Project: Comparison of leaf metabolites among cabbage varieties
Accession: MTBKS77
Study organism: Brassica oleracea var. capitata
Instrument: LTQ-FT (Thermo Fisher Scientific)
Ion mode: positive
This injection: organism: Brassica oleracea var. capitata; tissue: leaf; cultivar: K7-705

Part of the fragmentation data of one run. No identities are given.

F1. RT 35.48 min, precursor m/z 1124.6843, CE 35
1066.6134 100
1065.5784 39
1106.6217 27
1105.6707 8
995.6917 6
1096.7767 4
1038.6791 4
994.6006 3
1037.8464 2

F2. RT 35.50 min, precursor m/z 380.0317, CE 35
311.9791 100

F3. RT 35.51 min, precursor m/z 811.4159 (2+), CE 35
736.6058 100
680.1166 45
737.4645 21
788.1561 18
1164.5377 15
722.6817 13
1165.5854 13
666.4602 12
680.9781 10
788.9852 7
794.0975 6
1065.4512 6
727.8664 6
1221.5635 5

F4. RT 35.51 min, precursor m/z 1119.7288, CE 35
837.5980 100
795.2649 59
828.7142 52
732.6317 50
602.0295 49
909.4070 43
1091.3923 42
440.4240 37
976.4327 34
1083.2794 31
589.7864 26
1101.2047 23
954.4525 22
859.3361 21

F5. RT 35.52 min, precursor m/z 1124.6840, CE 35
1066.6149 100
1065.6143 78
1106.6501 26
1105.6514 18
995.6838 7
994.5762 6
1038.6248 4
1096.6128 3
1095.5758 3
1037.5610 3
864.4827 2

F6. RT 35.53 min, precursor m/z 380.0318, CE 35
311.9482 100

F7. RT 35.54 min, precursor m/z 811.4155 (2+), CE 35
736.6241 100
680.1339 46
737.4809 22
788.1868 20
722.6675 15
1164.5295 14
1165.5817 11
666.0880 11
680.9030 9
1065.5696 7
793.2725 6
801.7212 6
1066.5300 6
1166.5930 5

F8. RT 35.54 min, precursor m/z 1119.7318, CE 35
1091.6075 100
1055.2051 100
992.1760 88
716.2156 77
921.4771 71
1090.4967 68
917.3839 59
1075.3149 57
1083.9331 43
510.5568 40
513.3005 39
526.6199 18
1101.5664 18
1092.8395 17

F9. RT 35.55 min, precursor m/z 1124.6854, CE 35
1066.5941 100
1065.6715 78
1106.6455 28
1105.6592 16
995.6163 8
994.5930 7
1038.6536 4
1096.7145 4
1037.6388 3
863.5011 3
1095.7174 2
864.5768 2

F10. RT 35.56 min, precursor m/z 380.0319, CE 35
311.9836 100

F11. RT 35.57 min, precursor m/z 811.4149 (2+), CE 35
736.6575 100
680.0993 49
737.5728 24
788.5276 19
722.7014 16
1165.5767 15
666.1257 14
1164.5654 11
681.0079 10
728.0118 8
801.9764 6
1222.5709 6
793.9572 6
793.1307 6

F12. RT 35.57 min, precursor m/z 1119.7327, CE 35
649.1629 100
990.4722 50
726.1573 46
777.2894 36
722.4043 29
647.3146 22
1061.5709 21
1101.4291 17
653.1757 15
1091.3157 15
919.9845 12
1075.6582 12
377.0312 11
1092.8506 10

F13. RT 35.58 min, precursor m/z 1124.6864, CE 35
1066.6089 100
1065.6351 49
1106.6381 26
1105.6631 9
995.6361 7
994.5785 4
1096.7122 4
1038.5778 3
1067.5748 2

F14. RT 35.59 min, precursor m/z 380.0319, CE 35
311.9221 100

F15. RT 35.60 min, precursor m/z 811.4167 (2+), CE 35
736.6437 100
680.4680 43
737.4785 22
788.5552 19
679.7910 18
1165.5509 17
666.2195 15
1164.5804 14
723.0757 12
793.3254 8
1222.6118 8
787.8730 7
1065.5245 7
1221.5955 6

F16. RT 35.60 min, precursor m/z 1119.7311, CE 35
920.5723 100
680.0081 97
940.5864 73
540.6129 70
837.5627 68
1009.6826 65
1028.4209 61
939.2222 60
655.5916 57
990.6919 55
1059.2607 35
831.7277 20
796.4052 17
742.4316 15

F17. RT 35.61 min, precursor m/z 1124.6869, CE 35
1066.6331 100
1065.6350 39
1106.6406 23
1105.7788 11
995.5336 5
994.5363 4
1038.6296 4
1096.5922 3

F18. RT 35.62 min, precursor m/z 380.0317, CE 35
311.8827 100

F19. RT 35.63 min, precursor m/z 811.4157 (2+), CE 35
736.7064 100
680.1613 44
737.5470 23
788.2219 18
1164.5227 15
1165.5386 14
722.6830 14
666.1304 12
680.9905 11
794.0247 8
1065.4722 7
728.0724 6
1222.5576 6
802.1055 5

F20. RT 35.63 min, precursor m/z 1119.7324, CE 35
1091.7008 100
1075.4719 99
962.3969 95
735.1799 94
956.2030 83
1088.2292 82
1053.5229 76
952.3528 74
675.6901 54
949.5077 52
430.8476 44
706.8256 39
990.5609 23
1101.6544 19

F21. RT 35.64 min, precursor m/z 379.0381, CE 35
310.9515 100
310.0578 45

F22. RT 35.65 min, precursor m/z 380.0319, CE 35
311.9196 100

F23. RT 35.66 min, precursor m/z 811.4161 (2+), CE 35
736.9711 100
680.1614 53
736.2880 33
788.7751 19
1165.5576 19
666.1796 16
722.7251 15
681.0284 15
1164.5265 12
787.9594 10
1222.5690 8
1066.5559 8
794.0821 8
793.3057 6

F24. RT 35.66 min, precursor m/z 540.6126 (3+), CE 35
523.4393 100
735.9036 60
465.0892 42
351.4597 36
464.1331 33
467.5014 31
389.4220 31
223.1031 28
249.1658 27
522.5994 26
521.7062 23
482.4384 18
423.4733 16
808.6613 16

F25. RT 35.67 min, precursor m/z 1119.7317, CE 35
1091.2695 100
777.0908 66
1102.8109 44
956.8066 33
778.5675 30
1075.5527 22
1087.5750 15
1086.7539 13
795.7088 13
636.3214 12
471.4764 11

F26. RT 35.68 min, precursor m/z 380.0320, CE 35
311.9289 100

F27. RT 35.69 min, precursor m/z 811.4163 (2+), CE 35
736.6305 100
680.5432 33
679.8237 23
737.4667 18
788.1507 18
1164.5491 15
1165.5607 12
722.6079 11
666.0370 10
1065.4846 7
801.7216 7
1222.5635 6
793.1998 5
794.1172 5

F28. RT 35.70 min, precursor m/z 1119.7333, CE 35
962.5580 100
323.2246 92
1075.0304 69
1044.5302 60
992.1189 52
794.6436 48
1055.7278 45
817.2413 42
1061.6267 37
504.3216 24
1102.0286 24

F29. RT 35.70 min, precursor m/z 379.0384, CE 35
310.9825 100
309.9957 33

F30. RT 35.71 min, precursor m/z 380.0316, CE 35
311.9478 100

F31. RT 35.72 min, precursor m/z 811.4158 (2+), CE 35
736.6761 100
680.1580 41
737.4747 24
788.2021 20
1164.5831 15
1165.6021 14
680.9836 13
722.7213 10
666.1038 9
793.2168 8
1065.4751 8
1066.5345 8
1222.5398 6
794.0840 6

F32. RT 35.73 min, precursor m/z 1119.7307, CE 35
957.3264 100
829.7802 81
810.7568 48
989.2765 41
912.3088 36
1061.6035 36
939.6508 27
526.5319 24
749.7162 21
917.3959 20
990.7434 19
599.5015 18
741.2787 16
1091.2328 16

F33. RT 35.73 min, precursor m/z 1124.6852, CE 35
1066.6329 100
1065.7716 37
1106.6433 25
1105.7970 10
995.5559 7
1038.7124 4
1096.7317 4
994.6569 4
1067.7253 3

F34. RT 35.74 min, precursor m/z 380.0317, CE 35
311.9017 100

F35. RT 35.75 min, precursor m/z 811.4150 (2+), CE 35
736.6403 100
680.1616 55
737.4849 25
666.2049 17
1164.5049 14
788.5887 14
722.6752 13
680.9969 13
1165.5171 12
787.9258 10
794.0932 6
1066.4655 6
1065.4873 6
793.1771 5

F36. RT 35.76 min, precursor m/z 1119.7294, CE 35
655.5482 100
990.1747 97
806.6310 52
1091.8468 51
1003.3140 49
762.3027 44
910.4530 42
863.5398 39
1006.4608 35
990.7917 31
897.4646 25
1008.8331 23
1056.1909 19
994.5315 15

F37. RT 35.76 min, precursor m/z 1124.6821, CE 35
1065.6790 100
1066.6335 92
1106.6348 25
1105.6378 21
994.5571 7
995.7023 6
1037.7134 4
1095.7047 3
1038.7280 3
1096.6619 3
863.5502 2
864.5521 2

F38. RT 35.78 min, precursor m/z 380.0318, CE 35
311.9296 100

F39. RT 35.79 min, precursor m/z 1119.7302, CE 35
614.9640 100
939.2797 98
828.0760 93
957.7380 74
634.3429 71
706.2281 66
485.2518 58
1025.8208 56
855.7930 54
884.6960 47
907.6439 45
962.7784 40
875.2882 35
948.8167 30

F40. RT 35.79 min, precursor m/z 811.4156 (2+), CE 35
736.6211 100
680.0977 44
788.2212 19
737.5285 18
1164.5496 14
1165.5620 13
722.6188 11
680.9799 11
666.0494 9
1221.5992 7
793.1434 7
801.6775 6
1065.4215 6
1222.5273 6

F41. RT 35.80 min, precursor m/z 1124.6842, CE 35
1066.6348 100
1065.7406 54
1106.6240 28
1105.7194 10
995.6661 9
1096.6250 5
1038.6093 4
994.5632 3

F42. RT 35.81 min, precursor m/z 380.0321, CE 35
311.9631 100

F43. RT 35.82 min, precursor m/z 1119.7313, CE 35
1091.4713 100
902.9454 87
994.8450 71
834.4559 70
956.1521 66
794.1021 59
927.9359 57
906.2217 55
722.5205 50
596.3815 40
1101.0082 39
777.2793 35
641.2630 30
1037.9969 26

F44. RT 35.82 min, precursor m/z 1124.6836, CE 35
1066.6104 100
1065.6274 88
1106.6593 23
1105.6553 21
994.5825 6
995.5811 6
1096.6179 3
1038.6262 3
1037.6074 3
1095.6172 3
863.5715 2

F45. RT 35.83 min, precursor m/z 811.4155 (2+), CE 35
736.6841 100
680.1541 48
737.4537 27
788.1359 18
1165.5486 14
1164.4371 13
666.2141 12
722.7833 12
680.9274 10
793.5491 9
1065.5190 7
789.0616 7
1222.5557 6
1166.6350 5

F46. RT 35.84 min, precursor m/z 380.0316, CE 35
311.9430 100

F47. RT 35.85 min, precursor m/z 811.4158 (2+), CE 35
736.6241 100
680.0931 45
737.4737 21
788.1652 18
680.9883 14
1164.5431 14
1165.5029 12
666.0809 11
722.6302 9
793.6544 9
1221.6543 6
1065.5049 6
789.0679 6
801.8808 5

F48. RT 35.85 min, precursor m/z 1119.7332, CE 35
827.7130 100
1061.4675 75
1091.8242 45
1086.8812 38
751.4224 26
722.3978 24
777.4728 21

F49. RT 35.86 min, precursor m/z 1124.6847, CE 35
1066.6472 100
1065.7267 42
1106.6609 25
1105.7927 9
995.6499 7
1096.7279 5
1038.6951 4
1067.6887 3
899.6073 2
994.5117 2

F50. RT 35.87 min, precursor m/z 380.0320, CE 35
311.9512 100

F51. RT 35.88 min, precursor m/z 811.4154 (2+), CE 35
737.0148 100
736.3029 85
680.0963 78
1164.4724 25
788.5076 24
666.1564 21
722.7026 20
1165.4619 18
681.0562 14
787.8391 14
793.1442 13
1221.5771 11
1065.4873 10
727.7400 9

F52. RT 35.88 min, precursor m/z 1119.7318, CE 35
331.3690 100
811.5177 71
819.4213 59
712.6094 59
1101.2747 56
1092.2559 54
1024.4915 43
776.2366 31
866.4674 26
660.3895 26
896.5881 25
844.4128 23
1073.4171 23
1057.5958 22

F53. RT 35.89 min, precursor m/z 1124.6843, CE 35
1066.6003 100
1065.6288 97
1106.6414 24
1105.6494 23
994.5344 8
995.6060 7
1096.6873 4
1038.6327 4
1095.6409 3
863.4442 3
1037.6427 3
1067.5356 2

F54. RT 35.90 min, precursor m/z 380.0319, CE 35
311.9268 100

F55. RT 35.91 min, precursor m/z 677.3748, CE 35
630.8735 100
565.5630 99
448.3356 78
368.1815 74
463.2056 72
659.2114 70
536.4164 65
428.1288 56
579.6299 54
237.1501 52
607.5734 44
579.0211 42
574.2574 37
623.2531 34

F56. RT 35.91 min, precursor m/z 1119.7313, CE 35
1091.6648 100
1087.4696 85
776.3799 61
971.5779 51
863.5841 39
797.0242 32
921.4131 27
631.5557 26
1075.9001 18
764.2550 15

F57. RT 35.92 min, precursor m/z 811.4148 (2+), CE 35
737.0270 100
680.1327 60
736.3265 44
788.5572 24
680.8966 17
1165.5543 15
666.1573 14
722.6794 13
1164.5500 13
793.5740 9
1066.5138 8
1222.6113 8
787.9069 8
1221.5679 7

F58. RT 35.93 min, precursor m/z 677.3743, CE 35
635.3240 100
658.9720 94
659.6133 84
535.7139 60
581.9311 58
309.0569 47
524.7711 46
341.9958 45
421.4196 44
339.4032 44
613.1141 43
220.2439 37
400.3577 37
565.3743 35

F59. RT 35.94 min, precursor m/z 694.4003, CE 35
596.4698 100
595.7421 34
467.0859 23
614.4903 19
578.6353 14
675.7985 12
522.5062 10
574.1370 10
354.3765 9
676.6501 8
584.5694 6
494.4308 6
343.1661 6
406.6530 6

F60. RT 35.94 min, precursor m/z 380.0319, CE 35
311.9632 100

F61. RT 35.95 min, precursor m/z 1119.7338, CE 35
897.6512 100
1029.7253 93
1090.6152 87
794.7845 85
957.4995 71
1075.7029 69
749.4783 65
1006.5188 63
920.4431 48
649.6745 42
1101.2317 42
1021.5459 39
1024.2390 34
501.4991 22

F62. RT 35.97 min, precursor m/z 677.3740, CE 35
659.6051 100
660.4024 78
547.5322 73
634.1516 61
523.3990 43
579.2866 40
487.2601 37
627.3967 34
465.5009 32
257.3251 29
435.0837 21
493.1779 11
629.1418 10
611.4407 9

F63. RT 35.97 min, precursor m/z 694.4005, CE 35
596.3427 100
595.4513 21
382.4365 14
297.3062 14
345.0952 14
467.2555 13
366.9407 11
385.2431 10
665.3915 9
324.2290 9
637.0301 9
675.9921 8
481.2252 8
242.2487 7

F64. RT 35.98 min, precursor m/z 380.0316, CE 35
311.9290 100

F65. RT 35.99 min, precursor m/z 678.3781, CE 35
499.0059 100
580.3478 96
660.3816 80
506.4350 67
330.3035 52
515.4003 50
634.6434 42
195.0033 40
614.6110 36
648.4581 36
646.3140 33
566.1477 29
341.1880 28
577.2778 20

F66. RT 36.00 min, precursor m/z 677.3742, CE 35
614.3868 100
465.4929 85
419.0360 63
549.5994 62
594.4930 51
659.3741 46
277.2780 42
505.4440 31
409.3257 30
365.2164 30
543.2709 25
483.4919 22
545.1063 22
514.9504 16

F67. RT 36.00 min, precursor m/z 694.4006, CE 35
596.5849 100
595.6481 48
613.4739 21
614.4748 20
522.5691 19
675.9283 9
540.4651 7
299.2149 7
676.5742 7
427.1569 7
350.2299 6
602.4186 5
422.7966 5
526.5704 5

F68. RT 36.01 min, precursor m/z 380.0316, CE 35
311.9733 100

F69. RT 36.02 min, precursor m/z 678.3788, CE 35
660.2758 100
628.3642 66
466.3328 49
543.6365 43
523.5253 42
537.3629 39
515.2914 37
647.3501 34
661.2737 34
263.2016 27
619.2876 27
580.5199 27
562.7450 22
502.1808 19

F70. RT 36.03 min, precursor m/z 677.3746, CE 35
659.4268 100
339.2191 28
592.5226 26
515.4225 25
565.2214 25
583.0909 22
627.3178 21
541.2410 20
646.1330 19
341.1790 17
557.3259 15
441.4016 11
285.3384 10
305.0309 10

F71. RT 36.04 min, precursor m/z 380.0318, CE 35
311.8995 100

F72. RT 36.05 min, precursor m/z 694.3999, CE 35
596.5166 100
595.4794 36
614.4814 17
676.3752 16
599.6759 13
419.3857 9
578.4156 9
353.3414 9
659.4638 9
593.0007 8
434.1400 7
582.4123 6
371.9825 5
397.0989 5

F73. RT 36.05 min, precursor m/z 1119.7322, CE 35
795.5288 100
707.8043 51
1083.4780 43
1021.2949 40
1075.6555 36
706.0710 28
580.8760 26
1005.7476 24
345.1397 24
794.5980 20
777.1740 14
943.1560 10
962.7600 8
1033.3503 7

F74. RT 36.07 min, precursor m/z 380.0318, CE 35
311.9267 100

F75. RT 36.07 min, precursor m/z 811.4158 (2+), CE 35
736.6292 100
680.1055 49
1164.5792 15
737.5427 15
722.6204 13
788.0744 13
666.1007 11
1165.5798 9
793.2675 9
680.9794 8
1065.4811 6
801.7405 6
1221.5906 5
1066.5189 5

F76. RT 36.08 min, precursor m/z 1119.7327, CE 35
1092.5256 100
1088.1967 73
1059.2776 59
527.2255 56
795.6009 52
877.6418 47
737.5809 41
956.9277 36
1075.4552 33
1091.8265 32
617.6356 29
579.6500 26
963.0326 19
1000.7827 15

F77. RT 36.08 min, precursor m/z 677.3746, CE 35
659.4165 100
505.4133 51
443.9843 48
413.2397 45
621.2850 40
579.4467 28
565.4412 28
641.4272 26
515.3039 24
465.2601 22
639.1341 21
513.5197 20
390.6595 16
496.3467 15

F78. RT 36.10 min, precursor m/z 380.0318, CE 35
311.9925 100

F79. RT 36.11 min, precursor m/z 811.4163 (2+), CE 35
736.6677 100
680.1188 49
737.5259 25
666.1574 16
788.2076 15
722.6703 13
1165.4919 13
1164.4880 13
680.9092 9
793.1866 8
1222.5618 7
1221.5557 6
1066.5251 6
1065.4448 5

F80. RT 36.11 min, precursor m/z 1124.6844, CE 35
1066.6307 100
1065.6262 56
1106.6309 23
1105.7554 13
995.5999 6
1096.7313 4
994.5063 4
1038.6584 3
1037.7031 2
1095.6663 2

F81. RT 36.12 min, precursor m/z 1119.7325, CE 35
1092.6637 100
957.4586 90
1037.4762 75
877.5408 53
1040.1919 48
1091.4438 48
921.1313 38
500.5892 29
513.4299 25
416.2325 13
637.5361 11

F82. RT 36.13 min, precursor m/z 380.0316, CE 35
311.9496 100

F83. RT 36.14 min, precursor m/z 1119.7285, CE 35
778.6012 100
1087.2467 68
796.2438 67
1101.6218 53
835.5807 51
635.3342 39
763.5891 36
976.7118 23
1091.7251 22
715.2926 12
565.2474 10
679.2468 10

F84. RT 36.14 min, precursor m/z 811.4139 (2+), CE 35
736.6324 100
680.5051 36
679.8235 22
737.4145 19
788.2120 18
1164.5082 14
1165.5780 13
666.1148 13
722.6237 11
793.4587 10
727.9575 7
1065.5530 6
723.4940 5
1066.5248 5

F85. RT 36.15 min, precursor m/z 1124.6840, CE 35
1066.6129 100
1065.5994 59
1106.6503 25
1105.6589 13
995.6448 7
994.4991 4
1038.6360 3
1096.6096 3
1067.5823 3
1095.6335 3
864.4761 2

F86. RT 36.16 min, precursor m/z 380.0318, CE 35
311.9463 100

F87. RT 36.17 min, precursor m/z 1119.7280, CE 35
618.0032 100
626.5280 87
829.9644 74
1092.2352 73
1086.3247 61
795.8524 56
1083.5164 54
911.7056 46
706.5542 39
642.3507 28
959.7782 20
453.2146 20
989.1422 19
777.5424 19

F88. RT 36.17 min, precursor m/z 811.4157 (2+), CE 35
736.9878 100
680.0900 79
736.3314 65
788.0917 29
1165.5220 19
722.6535 17
1164.4927 17
666.1978 16
680.9973 14
801.7651 11
1221.5657 11
1065.5199 8
1066.5308 8
794.0154 8

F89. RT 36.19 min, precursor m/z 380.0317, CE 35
311.9498 100

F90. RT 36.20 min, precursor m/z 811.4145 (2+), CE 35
737.0151 100
680.1205 59
736.3040 52
788.6624 25
1165.5022 19
1164.5507 18
722.7419 17
680.9725 16
666.5412 13
801.8121 8
787.8501 8
793.2374 8
1065.4653 8
1066.5095 7

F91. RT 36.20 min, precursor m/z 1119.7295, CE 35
684.6089 100
713.7540 87
920.8110 68
486.6590 66
905.0780 60
989.3145 58
760.4690 53
593.0765 48
1101.9855 45
977.1580 40
413.1462 37
764.7537 34
891.1343 30
1008.9463 28
